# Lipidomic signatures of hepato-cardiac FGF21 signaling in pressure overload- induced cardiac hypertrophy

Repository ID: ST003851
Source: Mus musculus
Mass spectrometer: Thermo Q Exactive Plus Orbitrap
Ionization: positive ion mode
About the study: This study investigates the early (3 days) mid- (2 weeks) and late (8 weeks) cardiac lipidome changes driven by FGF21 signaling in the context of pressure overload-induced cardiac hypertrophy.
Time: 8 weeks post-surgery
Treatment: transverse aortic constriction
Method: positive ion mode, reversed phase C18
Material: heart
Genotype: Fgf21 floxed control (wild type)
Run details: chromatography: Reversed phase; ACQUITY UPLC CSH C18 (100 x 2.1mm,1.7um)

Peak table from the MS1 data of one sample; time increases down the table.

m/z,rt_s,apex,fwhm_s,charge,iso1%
160.0969,13,3.6e5,13,-,-
319.2492,15,3.5e5,21,-,-
836.5953,17,3.9e5,17,-,-
178.1076,21,3.7e5,15,-,-
200.1478,21,3.3e5,17,-,-
198.1240,21,3.2e5,11,-,-
268.2382,26,4.0e5,17,-,-
186.1279,30,3.6e5,17,-,-
285.3344,32,4.3e5,32,-,-
283.2379,32,3.2e5,12,-,-
166.0865,34,3.6e5,19,-,-
189.1025,34,3.5e5,24,-,-
184.0822,40,1.1e6,13,-,-
170.0664,40,1.0e6,10,-,-
236.1867,40,1.0e6,263,-,-
216.1708,40,6.4e5,28,-,-
267.2291,40,5.0e5,136,-,-
231.1606,40,4.9e5,14,-,-
197.1844,42,3.2e5,12,-,-
269.1761,45,4.3e5,19,-,-
319.2492,45,3.1e5,31,-,-
183.1688,45,3.0e5,11,-,-
263.1946,51,3.5e5,19,-,-
557.3990,55,5.5e5,11,-,-
193.0973,55,3.5e5,19,-,-
308.1968,55,3.3e5,22,-,-
320.2445,57,4.0e5,61,-,-
264.1819,57,3.8e5,23,-,-
202.1803,57,3.6e5,51,-,-
304.2383,59,3.7e5,13,-,-
256.1656,62,3.4e5,28,-,-
265.2101,66,4.9e5,25,-,-
279.1815,66,4.3e5,53,-,-
198.1967,66,4.0e5,13,-,-
228.1344,66,3.3e5,15,-,-
307.2015,66,3.2e5,17,-,-
151.1120,70,3.6e5,60,-,-
285.3345,72,4.5e5,9,-,-
293.1858,72,4.1e5,41,-,-
197.1844,76,4.0e5,57,-,-
242.1499,76,3.7e5,65,-,-
320.2808,76,3.4e5,23,-,-
193.1611,78,3.6e5,25,-,-
233.1286,78,3.4e5,60,-,-
183.1688,78,3.3e5,19,-,-
304.2019,82,3.8e5,68,-,-
283.2015,82,3.5e5,36,-,-
263.1946,84,3.0e5,23,-,-
268.2381,87,4.0e5,19,-,-
186.1683,87,3.7e5,45,-,-
275.1753,89,3.8e5,64,-,-
216.1708,89,3.7e5,38,-,-
245.1941,89,3.3e5,17,-,-
284.1968,89,3.2e5,13,-,-
307.2015,99,4.6e5,31,-,-
236.1396,99,3.7e5,30,-,-
228.1344,104,3.8e5,36,-,-
151.1120,104,3.3e5,9,-,-
211.1554,108,3.9e5,19,-,-
331.2491,108,3.6e5,82,-,-
189.1024,110,3.6e5,19,-,-
193.0973,112,3.6e5,36,-,-
162.1126,114,5.5e5,79,-,-
159.1211,114,3.9e5,63,-,-
283.2015,114,3.9e5,29,-,-
198.1967,114,3.8e5,11,-,-
245.1941,114,3.7e5,32,-,-
252.1787,114,3.6e5,79,-,-
264.1819,114,3.5e5,17,-,-
231.1605,116,3.2e5,11,-,-
221.2013,121,3.3e5,30,-,-
210.1238,121,3.3e5,9,-,-
218.1542,123,4.2e5,74,-,-
293.1858,123,4.0e5,21,-,-
263.1946,123,3.7e5,40,-,-
197.1843,123,3.5e5,21,-,-
310.2124,123,3.5e5,25,-,-
162.1110,125,4.7e5,91,-,-
209.2013,129,3.2e5,19,-,-
181.1530,131,3.4e5,13,-,-
236.1396,135,3.6e5,40,-,-
189.1025,138,3.5e5,32,-,-
259.1653,140,3.3e5,9,-,-
268.2381,142,3.7e5,17,-,-
304.2019,144,4.7e5,36,-,-
270.1813,144,3.2e5,13,-,-
231.1605,146,3.4e5,23,-,-
229.1992,146,3.1e5,21,-,-
193.1611,150,3.1e5,23,-,-
168.1214,152,3.2e5,13,-,-
284.1968,154,3.0e5,9,-,-
171.1574,159,3.8e5,21,-,-
249.2154,165,4.5e5,17,-,-
285.3344,165,4.4e5,25,-,-
270.1813,165,4.1e5,15,-,-
268.2382,165,3.9e5,28,-,-
238.2025,167,1.2e6,290,-,-
816.7201,167,9.5e5,15,-,-
216.1708,167,8.3e5,30,-,-
230.1863,167,7.3e5,156,-,-
